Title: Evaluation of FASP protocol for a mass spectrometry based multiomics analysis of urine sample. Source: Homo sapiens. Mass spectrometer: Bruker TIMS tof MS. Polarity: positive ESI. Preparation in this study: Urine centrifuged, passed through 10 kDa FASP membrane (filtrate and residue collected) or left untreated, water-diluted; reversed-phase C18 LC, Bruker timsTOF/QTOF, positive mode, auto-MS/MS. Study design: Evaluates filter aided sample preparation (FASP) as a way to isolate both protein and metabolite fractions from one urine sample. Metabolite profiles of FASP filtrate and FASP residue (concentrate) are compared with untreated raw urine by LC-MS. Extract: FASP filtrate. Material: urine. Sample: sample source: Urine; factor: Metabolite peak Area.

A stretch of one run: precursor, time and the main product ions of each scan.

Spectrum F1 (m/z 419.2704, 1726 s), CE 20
67.8907   16%
163.0669   16%
194.7859   16%
207.1687   16%
357.7932   50%
419.2751   100%

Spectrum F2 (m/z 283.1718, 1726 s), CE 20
41.0381   47%
45.0339   100%
55.0544   52%
57.0677   21%
58.0646   84%
61.2804   10%
61.4787   10%
73.0282   62%
76.4593   10%
86.3793   10%
86.7273   10%
88.7146   10%
91.4382   10%
131.9784   69%

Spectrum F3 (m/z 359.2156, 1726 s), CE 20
43.0547   61%
47.8978   15%
69.0873   15%
123.8712   15%
134.8210   15%
156.8827   15%
157.7995   15%
181.8510   15%
183.9063   69%
214.9296   100%
225.9405   15%
249.7905   15%
304.8990   15%
359.2190   50%

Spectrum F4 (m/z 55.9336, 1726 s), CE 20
46.3218   12%
49.1393   12%
54.1610   12%
55.9344   100%

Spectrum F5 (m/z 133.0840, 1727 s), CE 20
43.3853   100%
51.3135   100%
87.4049   100%
99.7970   100%
105.5409   100%
131.5092   100%

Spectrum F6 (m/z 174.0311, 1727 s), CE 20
55.0098   23%
56.9634   100%
67.1777   23%
84.5833   23%
124.2476   23%
124.7386   23%
142.7150   23%
155.1844   23%
157.4206   23%

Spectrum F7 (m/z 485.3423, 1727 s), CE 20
40.9122   7%
45.0333   100%
52.9235   7%
84.0896   7%
89.0572   46%
96.0027   7%
121.0621   42%
205.1013   35%
234.2032   7%
266.7650   7%
273.2239   25%
290.0128   7%
293.8041   38%
359.2007   20%

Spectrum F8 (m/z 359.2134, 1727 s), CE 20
61.0390   100%
73.9325   11%
84.0176   11%
204.9034   56%
282.7570   11%
359.2114   66%

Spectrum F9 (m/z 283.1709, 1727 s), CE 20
41.0377   14%
43.3895   3%
45.0324   100%
47.5644   3%
53.0012   20%
82.3005   3%
108.7982   3%
121.7758   3%
193.7082   3%
201.4848   3%
233.4341   3%
243.6827   3%
264.2577   4%
272.8862   3%

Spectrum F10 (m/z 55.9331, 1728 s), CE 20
40.8398   69%
55.9317   100%

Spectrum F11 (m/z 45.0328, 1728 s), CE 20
44.4205   100%

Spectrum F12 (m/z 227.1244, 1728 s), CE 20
45.0338   100%
57.0698   89%
69.9259   15%
103.8571   15%

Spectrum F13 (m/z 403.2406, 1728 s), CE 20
65.9977   45%
67.0644   45%
158.8278   45%
176.1191   45%
177.2054   45%
182.8400   45%
241.8021   45%
268.7942   45%
294.1656   45%
305.1351   45%
306.1903   45%
384.9245   45%
403.2444   100%

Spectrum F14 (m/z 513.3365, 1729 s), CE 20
41.9583   31%
133.0851   100%
136.0062   31%
157.9258   31%
169.0660   31%
249.8899   31%
283.1483   31%
307.2473   31%
370.4105   31%
378.8430   83%
406.1788   31%
437.8353   62%
460.3756   31%

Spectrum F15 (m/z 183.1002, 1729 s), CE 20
44.9648   21%
47.0456   21%
53.0010   100%
55.0180   21%
64.9701   21%
91.8595   21%
114.8930   21%
123.0033   21%
133.9646   21%
134.8210   21%

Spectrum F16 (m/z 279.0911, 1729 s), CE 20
41.0377   80%
54.9460   79%
55.9395   60%
89.9369   56%
118.9409   59%
118.9490   74%
130.9776   42%
135.9446   98%
158.9699   91%
160.9605   56%
160.9907   64%
173.0354   47%
176.9826   100%
219.0300   43%

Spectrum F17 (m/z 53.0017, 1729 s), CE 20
53.0008   100%

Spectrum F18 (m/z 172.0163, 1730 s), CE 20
75.0558   100%
118.0889   100%
138.8806   100%
169.2090   100%

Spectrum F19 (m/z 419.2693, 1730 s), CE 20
60.0404   32%
70.0232   32%
94.0538   32%
141.8151   32%
227.9104   32%
250.7453   32%
262.1515   32%
263.0302   32%
271.8539   32%
272.1027   32%
279.8521   32%
285.7461   32%
315.8109   86%
419.2706   100%

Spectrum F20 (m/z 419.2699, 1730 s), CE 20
74.0082   20%
151.0652   20%
171.9676   100%
317.9395   60%
329.9793   20%
350.8267   20%
362.8221   38%
374.1161   20%
400.0443   20%
419.2727   58%

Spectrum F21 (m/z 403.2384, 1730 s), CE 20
43.0536   12%
146.1489   12%
183.1292   12%
232.8489   68%
269.9002   56%
286.2830   12%
330.2535   12%
330.3221   12%
339.1557   12%
366.3802   12%
376.2655   12%
403.2442   100%

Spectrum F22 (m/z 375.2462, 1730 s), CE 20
48.9082   5%
161.8849   5%
196.1483   5%
199.0201   10%
259.8814   5%
273.1615   5%
375.2458   100%

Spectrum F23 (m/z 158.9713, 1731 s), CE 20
40.7515   21%
44.7290   21%
48.8389   21%
56.9432   100%
58.6552   21%
68.6386   21%
73.7880   21%
74.4551   21%
95.8179   21%
120.0647   21%
132.4373   21%
135.3361   21%
140.4260   21%
156.0079   21%

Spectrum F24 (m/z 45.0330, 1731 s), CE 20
40.4270   100%

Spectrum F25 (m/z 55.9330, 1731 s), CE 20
45.1927   26%
55.9334   100%

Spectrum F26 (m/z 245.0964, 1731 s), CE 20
41.0382   41%
50.3442   12%
50.9796   12%
71.0848   100%
87.2551   12%
107.0462   23%
141.2766   12%
167.8946   74%
184.7193   12%
189.0407   26%
194.9703   12%
245.0951   35%

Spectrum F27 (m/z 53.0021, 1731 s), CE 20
45.6758   14%
46.0419   14%
50.9998   14%
53.0014   100%

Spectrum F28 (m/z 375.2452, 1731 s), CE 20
51.9629   3%
92.9989   3%
118.0035   3%
257.2404   3%
286.8360   16%
291.8707   3%
375.2447   100%

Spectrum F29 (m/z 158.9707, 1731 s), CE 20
55.9332   100%
60.0427   31%
115.0076   17%
123.8415   17%
124.0970   17%
145.8602   17%
150.0162   17%

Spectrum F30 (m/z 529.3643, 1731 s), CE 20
45.0330   100%
149.0935   29%
165.0881   92%
190.9575   77%
218.9830   15%
247.1992   65%
314.7866   15%
317.0438   15%
325.9149   15%
349.6854   15%
351.7045   15%
363.6596   15%
421.7323   15%
471.3464   15%

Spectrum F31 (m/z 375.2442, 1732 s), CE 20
56.0651   5%
87.9406   5%
164.9691   34%
204.2607   5%
244.2326   5%
260.9745   23%
281.8005   19%
283.3123   5%
305.8384   5%
311.2881   16%
312.2950   17%
375.2466   100%

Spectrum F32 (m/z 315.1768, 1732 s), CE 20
68.0047   21%
72.9117   21%
87.0423   100%
132.9023   67%
143.9192   21%
172.0711   21%
180.9111   21%
183.9340   21%
196.7828   21%
269.7175   21%

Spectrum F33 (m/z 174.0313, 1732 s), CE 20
62.9990   100%
76.9190   13%
139.0733   13%

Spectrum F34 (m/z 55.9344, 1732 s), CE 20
55.9325   100%

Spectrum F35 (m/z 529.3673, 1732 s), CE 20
43.0083   15%
50.0747   15%
57.0687   100%
128.0286   15%
193.1249   76%
241.0206   15%
299.7341   15%
331.3998   15%
358.0525   15%
407.8313   63%
423.0760   15%
432.9148   56%
450.7278   15%
462.2188   15%

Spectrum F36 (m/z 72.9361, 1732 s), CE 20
49.7305   12%
55.9324   40%
72.9365   100%

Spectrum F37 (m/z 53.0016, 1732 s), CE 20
48.1909   21%
53.0026   100%

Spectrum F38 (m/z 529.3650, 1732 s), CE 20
53.0376   100%
104.1135   20%
165.0882   82%
186.8702   20%
196.0251   20%
213.8776   20%
222.1951   20%
235.0795   20%
325.8865   20%
371.0883   20%
395.0240   20%

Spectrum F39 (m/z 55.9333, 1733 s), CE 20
40.7434   10%
41.8829   10%
42.5693   10%
47.9119   10%
55.9333   100%

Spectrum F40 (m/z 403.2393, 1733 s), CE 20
45.9481   13%
48.9269   13%
54.9888   13%
104.1007   13%
195.8843   13%
248.9467   13%
317.2005   13%
335.0004   13%
403.2388   100%

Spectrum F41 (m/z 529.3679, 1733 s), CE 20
45.0333   100%
82.9864   10%
140.9629   10%
177.1082   24%
196.8710   10%
201.2038   10%
206.2196   10%
340.0130   10%
350.8385   10%
357.0777   10%
383.2980   10%
384.9985   10%
390.7247   17%
427.1469   24%

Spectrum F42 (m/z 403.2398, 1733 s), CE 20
95.1023   10%
107.9098   10%
192.0841   10%
208.0224   10%
236.8859   41%
246.1671   10%
262.1006   10%
328.7870   10%
339.0631   10%
403.2411   100%

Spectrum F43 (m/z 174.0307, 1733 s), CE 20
66.9434   100%
81.0194   100%
110.8787   100%
171.1466   100%

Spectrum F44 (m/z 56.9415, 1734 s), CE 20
49.9880   100%
50.2996   100%
55.3145   100%

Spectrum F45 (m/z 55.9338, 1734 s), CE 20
52.6540   100%

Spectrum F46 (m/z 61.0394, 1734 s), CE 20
43.9838   100%
44.4121   12%
51.6010   12%

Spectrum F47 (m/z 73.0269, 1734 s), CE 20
46.0505   100%
55.8018   100%
57.4291   100%
61.3703   100%

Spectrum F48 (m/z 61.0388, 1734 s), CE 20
41.0399   100%
43.9849   80%

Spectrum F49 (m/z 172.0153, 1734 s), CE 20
55.9320   100%
145.3103   29%
158.2618   29%

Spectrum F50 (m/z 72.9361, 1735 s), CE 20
44.7963   18%
53.0015   100%
54.7176   18%
56.9357   59%
60.0111   18%

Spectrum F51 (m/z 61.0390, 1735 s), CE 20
43.1434   100%
44.0275   100%
47.3068   100%
47.3825   100%
55.5392   100%
57.2375   100%

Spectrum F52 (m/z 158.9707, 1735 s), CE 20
54.5283   18%
55.9346   88%
56.9406   100%
57.1507   16%
57.6508   16%
102.5669   16%
109.4533   16%
112.8602   16%
118.7046   16%
128.5306   16%

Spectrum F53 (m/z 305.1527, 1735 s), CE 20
57.0701   100%
102.8855   17%
174.8972   92%
180.8393   17%
225.9515   58%
242.0172   17%
245.1896   45%
275.2645   17%

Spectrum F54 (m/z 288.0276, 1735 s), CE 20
44.0254   15%
77.0914   15%
93.1293   15%
109.8912   15%
134.1703   15%
149.9049   66%
163.9228   56%
184.9671   100%
211.8368   15%
231.1753   65%

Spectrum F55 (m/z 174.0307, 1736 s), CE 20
41.9481   28%
49.9169   28%
90.9669   28%
129.0107   100%

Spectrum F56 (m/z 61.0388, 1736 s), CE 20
45.1188   100%
49.2649   100%

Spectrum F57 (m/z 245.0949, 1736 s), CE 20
53.9322   24%
71.0846   92%
84.9668   24%
90.9190   24%
94.9736   24%
144.1003   24%
167.0178   97%
200.8249   24%
203.1258   100%

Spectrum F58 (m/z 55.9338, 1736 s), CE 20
55.1276   20%
55.9377   100%

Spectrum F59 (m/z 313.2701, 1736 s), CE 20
138.8936   25%
148.9094   25%
166.9855   100%
203.8476   25%
220.1638   25%

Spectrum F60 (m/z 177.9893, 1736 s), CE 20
46.6937   100%
54.1887   100%
64.6993   100%
67.8492   100%
73.1938   100%
75.9791   100%
91.2249   100%
123.7541   100%
129.2479   100%
144.2399   100%
152.3041   100%
152.7234   100%
154.8479   100%

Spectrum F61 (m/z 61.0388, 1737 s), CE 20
51.1683   100%

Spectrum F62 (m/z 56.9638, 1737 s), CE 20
47.0714   16%
50.9033   16%
56.9622   100%

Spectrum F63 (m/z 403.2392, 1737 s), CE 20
43.0559   86%
55.8899   15%
121.0173   15%
186.8616   15%
197.0122   15%
215.7943   15%
316.8255   100%
398.4081   15%
400.3146   15%
403.2406   61%

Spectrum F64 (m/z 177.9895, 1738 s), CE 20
61.5304   41%
62.1335   41%
81.8136   41%
97.4635   41%
101.0175   68%
109.5948   41%
115.6930   41%
119.9132   41%
132.9021   100%
133.2379   41%
144.5270   45%
153.4507   41%
166.7036   41%

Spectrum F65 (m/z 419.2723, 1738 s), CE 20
81.8790   24%
99.0917   24%
101.8677   24%
145.1891   24%
152.9347   100%
162.0609   24%
212.1022   24%
255.1799   24%
290.8939   61%
310.9667   24%
317.7382   24%
323.2560   24%
359.2108   89%
419.2719   82%

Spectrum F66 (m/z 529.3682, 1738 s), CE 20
82.9864   22%
89.0571   85%
157.0855   22%
168.0701   22%
184.2368   22%
185.0570   22%
197.9664   100%
291.2241   61%
317.2535   98%
385.6649   22%
392.1118   22%
428.4271   22%
456.1833   22%
488.8958   22%

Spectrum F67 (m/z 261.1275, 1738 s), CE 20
72.9976   11%
128.0322   11%
183.0586   100%
198.9954   60%
209.2688   11%
261.1291   46%

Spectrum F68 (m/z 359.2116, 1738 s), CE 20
50.0502   13%
57.0677   100%
149.8737   13%
211.9386   30%
231.8758   13%
233.2900   13%
311.2273   13%
335.3284   13%

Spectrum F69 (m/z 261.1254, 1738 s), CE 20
47.0024   24%
50.0591   24%
87.9494   24%
95.1177   24%
120.0785   27%
142.9989   100%
182.7890   24%
224.0451   24%
255.2527   24%
261.1251   84%

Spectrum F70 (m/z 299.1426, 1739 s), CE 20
45.0333   100%
104.8847   16%
130.8935   16%
206.1023   16%
208.0338   16%
217.8912   16%
232.9469   16%
240.7718   16%
243.0551   16%
257.0312   16%

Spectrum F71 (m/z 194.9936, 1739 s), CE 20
45.0329   37%
46.0365   95%
54.0130   21%
59.0722   100%
164.8258   21%

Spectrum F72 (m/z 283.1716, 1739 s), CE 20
43.0535   45%
45.0333   100%
56.9726   8%
57.0334   26%
57.1626   8%
60.2061   8%
72.4722   8%
73.0270   34%
79.5408   8%
84.9102   24%
87.0462   13%
120.8928   8%
195.9085   8%
265.1448   39%

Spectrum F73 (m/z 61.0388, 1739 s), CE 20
40.4230   100%
52.9464   100%
56.0181   100%
56.6244   100%
57.3814   100%

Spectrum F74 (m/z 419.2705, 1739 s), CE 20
88.8671   15%
124.0760   15%
213.0188   15%
254.9389   15%
286.2830   15%
295.1369   15%
318.2988   15%
324.0477   15%
338.1781   15%
408.0498   15%
419.2683   100%

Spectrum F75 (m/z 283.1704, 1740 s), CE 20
41.0387   32%
45.0324   100%
46.2640   5%
48.6853   5%
51.1323   5%
54.2628   5%
55.0533   70%
69.0683   6%
73.0636   19%
107.0856   18%
144.0382   18%
153.1251   13%
162.9989   14%
163.1416   31%

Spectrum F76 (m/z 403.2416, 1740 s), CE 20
46.9077   14%
194.8518   14%
217.0869   14%
218.0322   46%
314.1149   14%
351.7753   14%
403.2404   100%

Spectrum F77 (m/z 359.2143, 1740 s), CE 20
114.0791   25%
121.0696   100%
226.2619   25%
277.8364   25%
281.9073   78%
288.8417   25%
315.8806   25%
359.2128   81%

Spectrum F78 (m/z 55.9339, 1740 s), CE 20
48.6392   30%
55.9333   100%

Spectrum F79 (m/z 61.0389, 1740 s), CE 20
57.3910   100%

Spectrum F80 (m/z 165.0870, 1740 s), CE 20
61.5723   100%
64.3609   100%
69.6869   100%
73.6086   100%
107.8282   100%
115.3686   100%
120.5198   100%
123.5880   100%
162.0769   100%

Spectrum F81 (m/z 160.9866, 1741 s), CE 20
50.9527   100%
60.5872   100%
63.2786   100%
69.0037   100%
90.3802   100%
98.8947   100%
110.6372   100%
111.5151   100%

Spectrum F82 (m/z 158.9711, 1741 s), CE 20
46.4620   11%
51.7456   10%
56.9425   100%
63.0010   50%
92.3271   10%
113.9851   10%
144.5496   10%

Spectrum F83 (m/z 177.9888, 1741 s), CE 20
44.8215   100%
55.0063   100%
67.3014   100%
88.0438   100%
96.1012   100%
169.5077   100%

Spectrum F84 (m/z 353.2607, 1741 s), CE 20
45.0349   100%
121.0621   61%
207.8162   12%
217.2560   12%
249.0333   36%
329.3173   12%
344.2050   12%

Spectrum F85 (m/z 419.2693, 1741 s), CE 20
40.0163   13%
113.1442   13%
136.8874   13%
183.8104   13%
213.0095   75%
239.8313   13%
239.9531   13%
249.8675   13%
306.8954   27%
336.8441   13%
382.3140   13%
403.2224   13%
419.2684   100%

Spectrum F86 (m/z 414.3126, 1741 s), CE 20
42.9310   23%
66.9846   26%
101.0571   23%
104.9362   23%
107.0873   92%
143.9795   23%
190.9227   23%
204.2607   26%
271.1189   64%
271.1471   87%
272.1573   72%
279.2003   23%
343.0345   100%
344.1656   26%

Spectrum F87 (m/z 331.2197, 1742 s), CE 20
44.7942   7%
55.9359   18%
55.9420   24%
56.5936   7%
57.0690   100%
60.9892   7%
71.0871   45%
74.4117   7%
78.6016   7%
85.1017   42%
132.9021   26%
189.9896   37%
209.9578   20%
228.9820   32%

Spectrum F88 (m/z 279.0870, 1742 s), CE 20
41.9908   9%
55.9333   46%
56.9405   47%
72.9371   27%
117.9336   100%
118.9393   79%
131.0824   42%
144.9548   50%
145.9989   52%
153.9519   42%
158.9702   39%
160.9640   20%
171.9866   48%
199.0070   22%

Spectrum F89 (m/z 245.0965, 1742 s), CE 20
68.9202   18%
109.9637   18%
147.1147   31%
163.0443   55%
203.9129   100%

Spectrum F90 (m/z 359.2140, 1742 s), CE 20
40.9685   18%
97.0991   82%
166.9310   76%
207.0312   69%
223.8270   76%
227.2276   18%
228.9420   59%
245.9672   100%
250.0837   18%
265.8218   53%
269.7640   18%
341.2977   67%
343.4240   18%
359.2186   43%

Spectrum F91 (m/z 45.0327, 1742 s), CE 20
40.0800   100%
